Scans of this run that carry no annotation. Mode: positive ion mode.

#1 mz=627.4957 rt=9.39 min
139.072 <31>
139.093 <25>
167.061 <23>
167.085 <19>
193.041 <14>
195.054 <18>
211.048 <14>
213.073 <100>
213.106 <22>
623.999 <35>

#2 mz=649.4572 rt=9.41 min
167.068 <18>
213.074 <52>
213.113 <20>
294.143 <39>
423.167 <20>
477.306 <16>
535.325 <66>
537.343 <16>
589.447 <45>
647.460 <100>

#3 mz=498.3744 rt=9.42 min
105.028 <26>
129.065 <25>
137.038 <57>
138.042 <31>
188.140 <10>
190.157 <11>
207.113 <100>
208.116 <27>
241.101 <12>
371.281 <10>

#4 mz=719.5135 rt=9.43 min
194.999 <100>
244.134 <28>
290.139 <38>
308.148 <58>
327.076 <46>
453.215 <42>
467.235 <24>
579.360 <36>
593.367 <64>
719.516 <83>

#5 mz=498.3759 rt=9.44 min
128.058 <18>
129.070 <46>
135.025 <17>
137.040 <54>
138.047 <12>
139.044 <12>
155.004 <14>
205.099 <14>
207.114 <100>
241.099 <32>

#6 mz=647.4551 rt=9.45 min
194.105 <29>
211.042 <57>
211.090 <100>
423.183 <35>
423.257 <28>
475.387 <38>
535.279 <31>
535.326 <45>
587.341 <30>
587.417 <98>

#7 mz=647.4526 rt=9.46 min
207.117 <41>
211.038 <100>
211.088 <34>
214.059 <33>
304.129 <43>
363.243 <55>
475.243 <95>
535.249 <78>
535.292 <34>
587.552 <53>

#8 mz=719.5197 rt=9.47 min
195.008 <100>
280.159 <58>
308.154 <98>
327.074 <49>
453.220 <51>
467.247 <48>
497.283 <44>
579.377 <49>
593.389 <57>
594.390 <49>

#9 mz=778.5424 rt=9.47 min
453.232 <38>
467.236 <18>
579.320 <21>
593.362 <26>
593.400 <28>
594.389 <23>
719.446 <19>
719.519 <100>
720.522 <61>
721.510 <25>

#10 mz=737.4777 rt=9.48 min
236.154 <4>
262.155 <4>
290.143 <4>
308.115 <9>
308.141 <7>
308.215 <4>
594.382 <4>
719.499 <3>
720.548 <4>
737.479 <100>

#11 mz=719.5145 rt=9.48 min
195.001 <100>
216.135 <30>
262.139 <52>
290.138 <42>
308.127 <42>
308.173 <39>
579.346 <31>
593.360 <34>
593.408 <41>
719.508 <55>

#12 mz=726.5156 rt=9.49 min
216.136 <17>
231.175 <15>
251.090 <100>
252.097 <15>
262.138 <27>
263.147 <16>
308.141 <26>
309.141 <30>
340.202 <14>
560.267 <22>

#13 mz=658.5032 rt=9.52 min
416.231 <4>
432.224 <8>
434.244 <5>
544.354 <17>
545.359 <8>
546.380 <17>
547.389 <7>
548.390 <4>
656.479 <56>
658.495 <100>

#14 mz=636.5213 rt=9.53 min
190.117 <18>
192.135 <23>
216.101 <22>
218.117 <23>
220.094 <36>
221.093 <18>
236.127 <25>
262.105 <70>
264.120 <100>
265.126 <22>

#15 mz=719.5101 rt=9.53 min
195.005 <100>
234.147 <32>
308.150 <62>
327.077 <52>
345.186 <74>
453.214 <82>
523.474 <37>
580.372 <30>
593.384 <48>
594.377 <55>

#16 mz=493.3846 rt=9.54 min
190.862 <5>
269.130 <12>
289.786 <10>
318.797 <11>
363.786 <8>
381.263 <61>
382.266 <12>
408.778 <6>
449.301 <4>
493.391 <100>

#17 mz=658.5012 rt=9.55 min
215.047 <2>
388.249 <3>
432.235 <3>
434.252 <4>
544.355 <5>
546.374 <31>
547.373 <7>
548.366 <3>
656.491 <11>
658.502 <100>

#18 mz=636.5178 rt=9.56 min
150.092 <8>
163.108 <16>
190.119 <21>
192.137 <25>
218.117 <15>
220.098 <9>
236.128 <16>
262.106 <13>
264.122 <100>
265.123 <10>

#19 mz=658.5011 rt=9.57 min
266.130 <2>
416.245 <3>
434.255 <7>
435.252 <2>
546.310 <2>
546.381 <31>
547.381 <9>
548.380 <3>
656.493 <4>
658.505 <100>

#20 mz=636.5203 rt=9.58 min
150.090 <17>
163.110 <23>
165.128 <16>
190.124 <25>
192.138 <29>
236.133 <31>
264.122 <100>
265.127 <23>
327.079 <23>
579.349 <18>

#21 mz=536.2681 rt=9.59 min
183.121 <20>
243.206 <17>
282.275 <35>
295.212 <100>
296.210 <17>
313.216 <16>
369.276 <26>
370.277 <17>
408.792 <28>
453.795 <15>

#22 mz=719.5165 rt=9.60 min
117.086 <29>
190.148 <24>
194.999 <100>
327.080 <29>
453.212 <34>
454.209 <25>
579.362 <27>
594.372 <31>
594.402 <28>
719.514 <98>

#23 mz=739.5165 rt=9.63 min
146.101 <11>
157.126 <11>
307.128 <11>
463.322 <13>
554.399 <11>
575.422 <100>
576.427 <51>
576.481 <13>
720.494 <11>
737.504 <11>

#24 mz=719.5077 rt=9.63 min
195.000 <100>
330.250 <18>
345.183 <26>
419.225 <18>
453.225 <29>
523.474 <19>
579.362 <22>
593.376 <33>
717.516 <26>
719.510 <26>

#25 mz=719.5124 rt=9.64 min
195.000 <100>
251.047 <26>
327.084 <45>
345.183 <30>
453.223 <57>
467.226 <26>
593.369 <82>
716.507 <27>
717.502 <28>
719.519 <64>

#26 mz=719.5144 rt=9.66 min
195.001 <100>
327.079 <83>
328.061 <28>
345.197 <24>
453.227 <55>
454.216 <29>
467.248 <32>
523.472 <30>
579.346 <27>
593.383 <64>

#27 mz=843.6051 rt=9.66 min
273.723 <10>
276.223 <10>
306.154 <10>
311.107 <20>
416.234 <10>
448.298 <14>
593.383 <13>
731.458 <15>
783.604 <13>
843.607 <100>

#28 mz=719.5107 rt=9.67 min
173.130 <20>
195.001 <71>
251.047 <23>
327.068 <39>
453.217 <44>
467.237 <18>
468.235 <20>
579.359 <46>
593.366 <38>
719.503 <100>

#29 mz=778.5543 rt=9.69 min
299.055 <18>
454.228 <22>
467.223 <18>
575.407 <22>
579.317 <24>
579.354 <19>
593.387 <41>
719.515 <100>
720.526 <71>
721.519 <20>

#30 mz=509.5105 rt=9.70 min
141.125 <13>
174.862 <13>
183.115 <14>
217.103 <13>
253.263 <24>
254.249 <91>
281.292 <19>
282.282 <100>
283.284 <25>
299.329 <18>

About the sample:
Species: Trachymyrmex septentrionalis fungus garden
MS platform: maXis
Study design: Fungus garden extracts from Trachymyrmex septentrionalis ant colonies were profiled by LC-MS/MS to test an ion identity networking workflow. The design is observational across colonies, with methanol blanks and a standard mix.
Sample: latitude and longitude as deposited: 34.39 N, 79.00 W; method: reverse phase C18, ESI positive, maXis Q-TOF; extract: dichloromethane-methanol 2:1; material: fungus garden
Study: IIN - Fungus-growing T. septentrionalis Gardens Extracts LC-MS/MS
